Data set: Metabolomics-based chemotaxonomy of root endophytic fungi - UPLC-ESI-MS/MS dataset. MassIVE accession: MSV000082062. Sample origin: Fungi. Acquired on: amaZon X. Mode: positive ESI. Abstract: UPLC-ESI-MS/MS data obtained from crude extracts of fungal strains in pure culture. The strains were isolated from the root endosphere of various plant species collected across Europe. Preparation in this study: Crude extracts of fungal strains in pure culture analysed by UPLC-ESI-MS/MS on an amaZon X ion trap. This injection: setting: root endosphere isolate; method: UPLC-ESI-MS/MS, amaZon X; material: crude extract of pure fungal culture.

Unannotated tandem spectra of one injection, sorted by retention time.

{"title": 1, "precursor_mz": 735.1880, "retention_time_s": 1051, "masses": [693.9379, 692.9572, 717.7309, 694.1836, 715.6320, 693.4830, 421.1862, 712.1814, 295.0721, 422.0952, 688.2529, 712.3654, 654.3068, 716.0656, 692.5139, 692.1547, 717.0364, 632.7465, 714.5662, 593.0636, 633.2004, 691.8815], "heights": [100, 87, 43, 38, 33, 29, 28, 26, 23, 23, 22, 21, 21, 19, 18, 18, 18, 16, 16, 16, 15, 15]}

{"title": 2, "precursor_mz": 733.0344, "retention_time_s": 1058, "masses": [631.1464, 590.0925, 591.0333, 691.8301, 421.0842, 591.4589, 690.9358, 650.1064, 561.9921, 631.7723, 294.9940, 692.5322, 651.8203, 729.2446, 691.3203, 692.0441, 632.7997, 268.9725, 690.4115, 420.0729, 573.0447, 649.7745], "heights": [100, 100, 93, 88, 59, 48, 47, 44, 30, 28, 27, 25, 25, 22, 21, 21, 20, 19, 19, 18, 18, 17]}

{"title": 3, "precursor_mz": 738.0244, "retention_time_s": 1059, "masses": [558.4183, 695.8800, 654.1888, 697.1045, 276.1288, 666.2725, 559.4523, 655.3010, 695.5939, 698.9291, 716.0062, 259.1280, 336.8687, 715.2527, 714.4383, 716.7701, 717.9467, 423.1530, 723.3675, 546.2412, 422.1439, 654.4573], "heights": [100, 82, 49, 47, 44, 34, 33, 32, 32, 30, 29, 28, 27, 26, 26, 26, 25, 25, 23, 19, 19, 19]}

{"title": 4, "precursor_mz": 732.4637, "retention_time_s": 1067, "masses": [590.1235, 591.1144, 421.1339, 632.0322, 631.2623, 630.6749, 651.1030, 592.4939, 572.0137, 437.9423, 691.4288, 562.0353, 438.1184, 691.9944, 630.9641, 591.5632, 669.2297, 654.1590, 691.6778, 669.9091, 632.7338, 690.8471], "heights": [100, 77, 52, 48, 47, 27, 24, 21, 20, 20, 19, 19, 17, 17, 15, 15, 14, 13, 13, 12, 12, 12]}

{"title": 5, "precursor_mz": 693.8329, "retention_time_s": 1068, "masses": [421.1150, 649.8212, 294.9138, 276.7717, 652.0222, 650.8290, 309.9429, 430.1457, 632.0933, 367.2103, 421.7171, 655.2407, 298.8969, 422.1306, 669.7748, 269.0416, 630.2405, 336.0488, 216.8655, 297.0361, 420.1121, 615.4902], "heights": [100, 41, 24, 24, 23, 23, 22, 22, 21, 20, 18, 18, 17, 17, 16, 16, 15, 14, 13, 13, 12, 12]}
